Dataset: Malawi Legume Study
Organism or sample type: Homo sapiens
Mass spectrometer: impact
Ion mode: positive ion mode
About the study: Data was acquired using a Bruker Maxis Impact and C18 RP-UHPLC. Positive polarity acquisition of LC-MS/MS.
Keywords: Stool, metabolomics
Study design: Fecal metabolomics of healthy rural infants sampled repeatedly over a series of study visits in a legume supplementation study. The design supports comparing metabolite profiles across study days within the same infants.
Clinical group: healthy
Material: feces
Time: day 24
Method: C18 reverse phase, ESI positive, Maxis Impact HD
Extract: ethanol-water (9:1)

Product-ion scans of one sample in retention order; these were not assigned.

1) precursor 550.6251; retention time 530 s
79.053:0.037 111.119:0.040 126.053:0.035 184.889:0.076 185.886:0.044 252.246:0.037 264.268:0.064 296.313:0.050 299.354:0.033 345.205:0.035 347.023:0.047 384.743:0.084 385.738:0.050 459.028:0.034 486.684:0.035 497.284:0.042 505.237:0.045 520.306:0.047 536.493:0.055 547.394:0.033 547.484:0.034 550.630:1.000

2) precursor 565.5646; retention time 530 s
87.977:0.039 123.115:0.036 190.897:0.039 226.959:0.092 280.266:0.062 280.870:0.041 282.278:1.000 283.286:0.066 294.943:0.044 299.306:0.156 300.312:0.065 309.325:0.074 310.312:0.588 311.318:0.200 312.318:0.078 327.337:0.075 329.337:0.042 352.792:0.051 531.511:0.059 563.381:0.102 563.469:0.065 565.564:0.683

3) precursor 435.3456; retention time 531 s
110.105:0.026 129.063:0.033 131.088:0.030 163.148:0.029 170.029:0.027 176.985:0.035 184.867:0.037 184.890:0.127 185.884:0.037 232.043:0.050 232.897:0.027 232.937:0.037 252.873:0.038 310.821:0.026 320.860:0.060 321.239:0.026 333.280:0.056 340.162:0.025 353.764:0.025 409.357:0.033 433.211:0.054 435.348:1.000

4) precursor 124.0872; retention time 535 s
107.058:0.014 124.087:1.000

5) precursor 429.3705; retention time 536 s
85.100:0.099 90.977:0.147 92.980:0.090 135.081:0.083 151.072:0.147 158.967:0.266 165.091:0.436 174.101:0.096 190.904:0.109 191.104:0.096 217.122:0.087 226.951:0.455 235.058:0.103 256.089:0.099 261.268:0.128 380.823:0.096 387.757:0.109 397.768:0.115 402.347:0.090 427.235:0.090 427.302:0.244 429.375:1.000

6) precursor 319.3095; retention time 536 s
80.947:0.065 82.945:0.049 109.072:0.122 138.093:0.065 184.891:0.094 252.880:0.069 293.283:0.047 301.043:0.035 304.296:0.061 317.127:0.059 319.310:1.000

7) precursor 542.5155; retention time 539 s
137.138:0.058 141.125:0.065 200.960:0.077 240.231:0.102 240.273:0.089 252.268:0.115 254.250:0.139 256.264:0.090 264.266:0.072 268.940:0.097 270.277:0.264 282.286:0.070 284.296:0.117 302.304:0.082 336.923:0.065 430.867:0.065 506.493:0.257 522.487:0.145 524.506:0.751 525.509:0.299 540.547:0.137 542.519:1.000

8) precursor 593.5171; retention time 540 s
81.072:0.125 184.889:0.162 195.063:0.119 224.238:0.095 236.238:0.550 239.244:0.093 254.245:0.093 263.236:0.110 264.269:0.828 265.273:0.155 282.284:0.157 313.240:0.097 313.272:0.877 314.278:0.297 320.881:0.127 337.273:0.582 338.275:0.138 339.284:0.170 575.508:0.347 576.498:0.164 576.576:1.000 577.584:0.360

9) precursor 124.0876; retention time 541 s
83.059:0.021 115.961:0.019 124.087:1.000

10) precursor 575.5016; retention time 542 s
208.207:0.125 252.271:0.091 264.268:0.377 265.281:0.117 280.266:0.091 282.279:0.291 283.236:0.121 283.285:0.128 300.288:0.257 336.930:0.121 348.332:0.113 409.908:0.094 418.243:0.113 536.510:0.211 537.507:0.094 554.513:0.831 555.523:0.313 572.524:0.521 572.604:0.098 573.457:0.313 573.510:0.245 575.501:1.000

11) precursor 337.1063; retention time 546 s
123.115:0.030 125.130:0.037 128.956:0.032 167.089:0.030 184.892:0.033 195.091:0.041 256.261:0.029 263.244:0.041 293.279:0.035 296.326:0.025 301.180:0.035 319.163:0.037 335.330:0.052 337.107:1.000

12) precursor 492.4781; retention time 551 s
109.102:0.059 158.963:0.147 187.036:0.075 200.953:0.082 224.241:0.072 236.239:0.524 237.241:0.171 247.246:0.068 252.264:0.066 254.249:0.115 264.268:1.000 265.274:0.175 282.278:0.177 282.313:0.059 320.841:0.059 453.338:0.122 454.336:0.124 454.392:0.058 458.272:0.059 474.467:0.126 475.479:0.107 492.483:0.666

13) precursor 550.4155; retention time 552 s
95.085:0.532 107.083:0.516 133.103:0.726 134.079:0.419 157.096:0.549 158.106:0.532 158.970:0.484 177.051:0.403 187.143:0.468 190.901:0.516 193.080:0.419 210.990:0.419 242.079:0.484 267.230:0.403 280.262:0.452 298.347:0.661 299.361:0.484 432.343:0.468 436.800:0.484 536.511:0.484 548.391:0.452 550.423:1.000

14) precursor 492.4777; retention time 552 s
90.976:0.062 137.133:0.048 158.966:0.208 177.084:0.075 236.210:0.046 236.238:0.627 237.241:0.115 247.249:0.050 252.267:0.202 253.258:0.048 254.247:0.059 256.263:0.046 264.235:0.066 264.269:1.000 265.270:0.219 266.258:0.053 283.284:0.085 453.337:0.104 473.069:0.053 474.464:0.139 475.465:0.091 492.480:0.661

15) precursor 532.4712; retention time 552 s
90.977:0.055 123.048:0.013 149.068:0.017 158.964:0.022 177.165:0.027 187.151:0.013 211.158:0.017 226.951:0.072 236.238:0.027 241.192:0.013 257.944:0.013 309.962:0.024 331.657:0.016 333.224:0.013 340.982:0.017 389.130:0.019 395.866:0.016 463.116:0.020 472.377:0.019 499.317:0.015 529.215:0.016 532.473:1.000

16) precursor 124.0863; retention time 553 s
83.054:0.019 96.045:0.014 107.061:0.009 108.064:0.009 124.087:1.000

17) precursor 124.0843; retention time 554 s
83.063:0.039 107.058:0.009 115.962:0.011 124.087:1.000

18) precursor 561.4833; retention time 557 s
80.948:0.033 85.097:0.045 90.962:0.032 97.096:0.042 143.106:0.035 158.963:0.283 226.949:0.190 254.040:0.041 280.276:0.038 310.311:0.058 349.161:0.036 389.141:0.044 476.184:0.049 516.307:0.049 540.270:0.033 558.488:0.453 558.536:0.069 559.336:0.101 559.418:0.051 559.497:0.250 559.582:0.041 561.488:1.000

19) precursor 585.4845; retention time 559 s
90.978:0.074 110.108:0.067 157.119:0.051 184.886:0.077 190.905:0.065 199.173:0.072 281.275:0.065 290.941:0.058 378.171:0.056 378.320:0.093 382.880:0.053 475.930:0.072 505.471:0.053 544.987:0.053 558.009:0.053 568.494:0.067 582.355:0.084 582.889:0.067 583.313:0.053 583.363:0.056 583.427:0.097 585.492:1.000

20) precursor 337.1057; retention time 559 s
79.053:0.058 153.056:0.092 200.951:0.138 221.124:0.056 267.049:0.068 320.290:0.056 335.209:0.041 337.103:1.000

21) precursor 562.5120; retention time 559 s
90.977:0.186 158.967:0.281 226.951:0.522 236.246:0.105 251.197:0.112 252.260:0.125 262.257:0.332 264.270:0.858 265.268:0.217 266.281:0.173 282.276:0.176 308.287:0.156 310.313:0.129 541.536:0.180 544.516:1.000 545.514:0.441 546.529:0.190 559.376:0.217 559.417:0.139 559.517:0.268 560.394:0.237 560.508:0.278

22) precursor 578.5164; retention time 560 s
81.068:0.033 83.085:0.036 191.187:0.052 195.116:0.036 200.940:0.031 263.959:0.047 266.289:0.038 283.231:0.058 284.814:0.059 299.259:0.139 328.856:0.038 358.805:0.049 400.222:0.033 418.985:0.042 420.828:0.041 443.354:0.081 543.500:0.041 557.582:0.100 575.413:0.322 576.396:0.055 576.495:0.174 578.516:1.000

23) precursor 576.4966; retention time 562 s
83.088:0.088 90.978:0.074 133.101:0.054 135.003:0.059 137.089:0.064 137.127:0.130 141.131:0.059 149.143:0.098 163.121:0.081 174.939:0.052 184.890:0.054 235.908:0.061 252.890:0.052 281.257:0.081 299.262:0.130 315.966:0.074 359.223:0.057 451.053:0.059 557.514:0.071 573.380:0.071 574.376:0.054 576.499:1.000

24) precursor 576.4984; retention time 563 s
80.950:0.029 90.979:0.019 121.097:0.018 169.163:0.017 245.188:0.023 253.242:0.036 270.959:0.019 299.252:0.062 335.251:0.016 377.931:0.020 382.939:0.020 406.838:0.025 407.009:0.019 410.039:0.021 497.034:0.031 501.979:0.019 547.667:0.017 557.501:0.020 573.451:0.022 573.609:0.023 574.466:0.021 576.499:1.000

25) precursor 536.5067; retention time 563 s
81.069:0.064 107.087:0.065 155.085:0.064 171.116:0.050 203.060:0.047 243.222:0.075 248.240:0.076 252.267:0.253 264.269:1.000 265.273:0.139 282.278:0.166 283.281:0.114 347.220:0.049 352.795:0.061 400.991:0.052 506.482:0.078 518.492:0.298 519.489:0.079 520.503:0.065 521.755:0.055 534.487:0.088 536.503:0.733

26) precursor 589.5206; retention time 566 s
80.947:0.074 90.975:0.064 107.082:0.083 123.122:0.087 133.975:0.080 137.054:0.061 184.890:0.064 214.208:0.077 226.947:0.074 243.064:0.070 250.952:0.077 255.234:0.077 265.255:0.106 343.185:0.099 351.001:0.087 569.697:0.067 570.492:0.080 586.352:0.103 587.336:0.112 587.504:0.353 587.560:0.490 589.525:1.000

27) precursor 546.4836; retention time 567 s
83.083:0.053 157.127:0.051 234.031:0.037 264.272:0.108 278.249:0.049 298.350:0.051 348.126:0.033 503.301:0.045 526.490:0.035 542.919:0.033 544.265:0.035 544.378:0.037 544.555:0.033 546.487:1.000

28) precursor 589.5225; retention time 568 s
149.131:0.207 252.266:0.203 262.254:0.241 263.245:0.172 264.265:0.750 265.060:0.147 265.267:0.271 282.295:0.134 285.965:0.164 311.258:0.233 311.295:1.000 312.301:0.155 333.291:0.147 552.514:0.216 570.322:0.168 570.534:0.289 571.527:0.271 586.047:0.159 586.905:0.142 587.496:0.634 587.556:0.793 589.516:0.979

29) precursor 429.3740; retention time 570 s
85.103:0.072 90.975:0.083 118.989:0.047 135.054:0.040 135.082:0.036 135.115:0.045 149.121:0.049 150.096:0.049 163.113:0.090 164.088:0.080 165.090:0.419 166.092:0.043 177.088:0.047 189.089:0.040 191.104:0.078 205.108:0.098 220.144:0.065 345.174:0.042 427.301:0.038 427.340:0.049 427.389:0.042 429.375:1.000

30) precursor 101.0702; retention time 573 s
98.009:0.056 101.071:1.000

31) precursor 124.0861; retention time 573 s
83.060:0.012 84.064:0.006 124.087:1.000

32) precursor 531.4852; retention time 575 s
158.956:0.025 165.105:0.025 184.887:0.042 211.142:0.030 226.928:0.029 226.955:0.103 263.110:0.029 268.149:0.042 284.961:0.037 290.292:0.027 292.224:0.040 306.336:0.031 325.807:0.022 420.769:0.029 457.273:0.037 464.969:0.027 493.517:0.032 510.503:0.032 529.313:0.035 529.387:0.103 529.447:0.040 531.485:1.000

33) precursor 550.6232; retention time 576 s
140.077:0.036 184.889:0.035 219.213:0.027 242.844:0.027 252.241:0.029 264.265:0.027 273.186:0.029 280.301:0.027 289.105:0.032 298.346:0.085 299.351:0.025 300.356:0.035 312.247:0.026 317.002:0.027 346.247:0.026 371.091:0.024 390.319:0.028 414.344:0.038 419.025:0.027 547.387:0.024 548.500:0.301 550.627:1.000

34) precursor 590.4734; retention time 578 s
90.977:0.077 122.095:0.096 226.954:0.120 252.878:0.077 264.266:0.502 265.273:0.141 282.283:0.110 284.900:0.108 303.168:0.077 320.859:0.086 469.163:0.077 553.524:0.112 570.520:0.287 571.483:0.132 571.531:0.170 572.526:0.108 587.503:0.239 587.550:0.481 588.378:0.163 588.499:0.127 588.550:0.175 590.474:1.000

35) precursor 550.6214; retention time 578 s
80.942:0.030 91.066:0.042 177.158:0.027 180.095:0.027 183.118:0.030 197.133:0.027 226.943:0.029 251.121:0.033 296.335:0.055 298.273:0.057 298.307:0.033 298.347:0.045 299.349:0.108 325.214:0.030 377.264:0.032 399.233:0.033 447.308:0.031 460.366:0.030 547.389:0.032 547.510:0.042 548.504:0.068 550.627:1.000

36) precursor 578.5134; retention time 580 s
80.946:0.070 90.971:0.066 107.969:0.079 171.123:0.073 226.944:0.076 227.289:0.123 235.247:0.070 273.045:0.092 306.295:0.073 312.339:0.070 325.216:0.111 332.839:0.079 348.772:0.092 441.981:0.101 505.345:0.101 526.514:0.070 575.424:0.326 576.423:0.114 576.461:0.180 576.529:0.076 576.571:0.104 578.515:1.000

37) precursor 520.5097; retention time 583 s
81.072:0.093 86.058:0.061 95.087:0.076 165.140:0.073 170.873:0.078 218.004:0.055 226.956:0.128 252.273:0.177 256.262:0.125 264.268:1.000 265.274:0.201 282.276:0.206 283.283:0.172 284.962:0.061 288.159:0.087 502.495:0.102 503.506:0.102 517.365:0.073 518.404:0.081 518.437:0.125 518.547:0.076 520.512:0.724

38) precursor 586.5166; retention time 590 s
95.086:0.047 133.096:0.086 173.131:0.047 206.189:0.047 221.152:0.061 238.224:0.061 244.935:0.045 254.253:0.051 264.266:0.049 270.243:0.045 283.264:0.074 298.316:0.053 305.234:0.112 311.282:0.053 320.339:0.080 400.351:0.057 540.503:0.074 565.384:0.053 572.538:0.061 578.859:0.084 583.482:0.065 586.512:1.000

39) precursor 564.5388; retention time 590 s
247.242:0.027 252.270:0.099 262.258:0.034 263.258:0.036 264.101:0.027 264.173:0.036 264.237:0.109 264.269:1.000 265.273:0.291 282.278:0.116 283.278:0.060 297.137:0.027 310.316:0.037 528.516:0.137 546.525:0.799 547.528:0.341 548.505:0.027 548.542:0.049 561.329:0.081 562.316:0.037 562.355:0.045 562.523:0.026

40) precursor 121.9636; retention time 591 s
95.060:0.080 121.965:1.000

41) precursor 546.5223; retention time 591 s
83.081:0.070 115.963:0.148 159.058:0.078 166.095:0.073 174.956:0.061 183.067:0.058 229.104:0.064 252.270:0.110 264.271:1.000 265.252:0.064 265.274:0.145 266.291:0.055 282.282:0.238 283.289:0.070 291.218:0.055 298.348:0.052 321.967:0.064 324.288:0.052 529.532:0.067 540.597:0.067 544.504:0.052 546.521:0.515

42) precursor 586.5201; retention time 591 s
79.054:0.035 79.083:0.024 114.054:0.027 191.076:0.028 200.128:0.031 264.275:0.048 265.253:0.028 282.274:0.041 284.291:0.029 298.321:0.062 299.327:0.023 361.293:0.028 362.124:0.029 476.006:0.027 558.004:0.024 566.564:0.091 572.558:0.039 583.195:0.037 584.401:0.039 584.465:0.025 584.559:0.132 586.516:1.000

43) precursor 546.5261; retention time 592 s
167.037:0.123 174.099:0.111 252.272:0.395 264.127:0.247 264.273:1.000 264.813:0.105 264.993:0.105 265.268:0.204 282.282:0.123 298.347:0.241 319.319:0.198 475.278:0.136 543.048:0.111 543.567:0.099 544.157:0.123 544.288:0.130 546.529:0.716

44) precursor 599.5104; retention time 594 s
81.070:0.834 95.085:0.611 96.088:0.611 99.077:0.778 106.048:0.528 107.089:0.639 109.101:0.778 123.115:0.555 130.017:0.667 133.090:0.695 135.119:0.889 161.133:0.805 163.148:1.000 238.220:0.750 264.248:0.889 288.318:0.528 301.135:0.889 305.241:0.722 404.070:0.889 554.435:0.528 597.401:1.000 597.552:0.667

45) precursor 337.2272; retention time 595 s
81.069:1.000 85.103:0.412 96.084:0.462 109.097:0.287 111.099:0.212 123.116:0.425 125.022:0.375 125.130:0.250 189.006:0.275 281.210:0.250 290.056:0.337 291.166:0.250 307.112:0.200 315.991:0.462 321.321:0.262 335.222:0.238

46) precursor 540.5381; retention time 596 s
242.243:0.112 256.260:0.117 257.264:0.078 264.268:0.080 265.275:0.073 266.210:0.068 266.291:0.172 284.296:0.187 285.299:0.114 299.302:0.073 302.120:0.066 514.833:0.061 520.512:0.219 522.481:0.158 522.532:0.396 523.168:0.073 523.532:0.369 524.542:0.099 537.522:0.068 538.518:0.099 538.601:0.061 540.540:1.000

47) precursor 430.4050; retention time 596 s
135.114:0.087 163.114:0.113 165.091:0.207 375.213:0.073 428.252:0.053 428.301:0.177 430.409:1.000

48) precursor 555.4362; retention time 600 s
252.872:0.018 273.179:0.107 277.210:0.021 299.196:0.056 301.200:0.028 311.246:0.026 327.226:0.269 328.232:0.051 329.229:0.033 339.921:0.020 342.891:0.027 370.209:0.026 409.028:0.019 524.899:0.019 530.859:0.032 534.524:0.022 551.624:0.036 552.639:0.038 553.280:0.030 553.351:0.066 553.854:0.074 555.434:1.000

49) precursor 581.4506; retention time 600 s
101.072:0.084 172.951:0.082 180.993:0.063 229.141:0.055 264.269:0.063 276.949:0.071 282.199:0.066 299.196:0.392 300.270:0.076 309.283:0.061 327.228:0.140 328.234:0.137 429.280:0.071 447.912:0.068 467.918:0.061 546.538:0.084 566.562:0.079 578.516:0.066 578.666:0.129 579.380:0.108 579.652:0.111 581.453:1.000

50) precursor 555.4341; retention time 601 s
90.980:0.033 123.118:0.034 195.093:0.043 248.244:0.038 273.182:0.171 274.157:0.057 274.183:0.105 299.194:0.085 299.222:0.056 301.178:0.049 301.221:0.074 302.060:0.031 327.228:0.221 328.230:0.062 331.112:0.043 335.173:0.046 386.784:0.075 551.638:0.051 552.338:0.034 552.632:0.187 553.354:0.108 555.437:1.000

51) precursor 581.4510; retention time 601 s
95.083:0.041 184.982:0.056 226.927:0.051 238.248:0.046 264.267:0.068 278.296:0.043 299.197:0.525 300.198:0.063 319.176:0.043 327.224:0.524 329.226:0.041 443.231:0.046 526.299:0.041 546.528:0.043 559.373:0.076 564.519:0.043 578.489:0.041 578.671:0.060 579.239:0.068 579.352:0.043 579.446:0.041 581.452:1.000

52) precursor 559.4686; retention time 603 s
81.070:0.116 87.041:0.064 198.057:0.064 247.093:0.064 257.249:0.055 263.226:0.084 309.180:0.100 328.230:0.058 463.009:0.051 473.259:0.074 478.989:0.058 493.250:0.077 518.993:0.055 556.450:0.074 557.289:0.058 557.412:0.055 557.510:0.167 559.466:1.000

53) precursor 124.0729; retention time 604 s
82.065:0.321 83.059:1.000 84.040:0.893 107.061:0.786

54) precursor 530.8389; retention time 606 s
90.975:0.107 117.969:0.049 158.966:0.187 166.164:0.051 191.017:0.058 226.952:1.000 294.946:0.051 297.166:0.044 330.987:0.042 358.869:0.075 361.056:0.084 423.959:0.040 427.338:0.042 431.352:0.044 442.210:0.040 461.015:0.049 489.833:0.072 505.034:0.070 527.421:0.056 528.485:0.047 529.266:0.044 530.842:0.061

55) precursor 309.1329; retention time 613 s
142.096:0.093 156.145:0.099 166.177:0.054 172.988:0.060 174.005:0.066 174.984:0.078 181.068:0.072 219.155:0.069 226.958:0.060 235.130:0.066 264.266:0.072 307.149:0.114 307.248:0.060 309.133:1.000

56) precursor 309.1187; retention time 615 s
157.059:1.000 195.098:0.714 268.324:0.571 284.167:0.678 307.214:0.786

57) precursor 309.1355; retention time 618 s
164.074:0.092 293.287:0.051 307.086:0.057 307.151:0.127 307.193:0.063 309.132:1.000

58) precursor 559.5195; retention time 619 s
134.033:0.058 137.968:0.058 204.134:0.042 236.135:0.047 264.260:0.060 356.968:0.068 357.147:0.052 386.187:0.044 407.182:0.052 421.266:0.047 445.806:0.076 514.972:0.052 559.520:1.000

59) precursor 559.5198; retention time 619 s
90.978:0.032 172.976:0.029 203.126:0.024 264.274:0.041 285.221:0.031 286.994:0.038 309.172:0.028 340.178:0.031 359.332:0.041 374.008:0.044 379.217:0.029 410.355:0.034 537.980:0.026 556.468:0.034 557.332:0.029 557.538:0.031 557.948:0.029 559.521:1.000

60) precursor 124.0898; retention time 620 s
82.067:0.022 83.062:0.013 84.044:0.026 85.083:0.012 124.087:1.000

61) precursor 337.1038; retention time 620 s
123.078:0.033 141.129:0.031 263.165:0.033 265.137:0.054 267.984:0.039 270.955:0.037 297.996:0.037 308.226:0.031 334.983:0.030 335.190:0.087 335.221:0.067 337.103:1.000

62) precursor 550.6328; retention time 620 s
277.171:0.033 280.302:0.025 298.346:0.111 299.337:0.020 341.194:0.022 345.248:0.026 434.338:0.020 503.500:0.022 508.609:0.034 529.554:0.030 530.544:0.018 530.849:0.033 544.663:0.016 548.616:0.016 550.630:1.000

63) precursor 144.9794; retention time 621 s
121.924:0.022 121.966:1.000 123.964:0.032 131.960:0.164 144.982:0.193
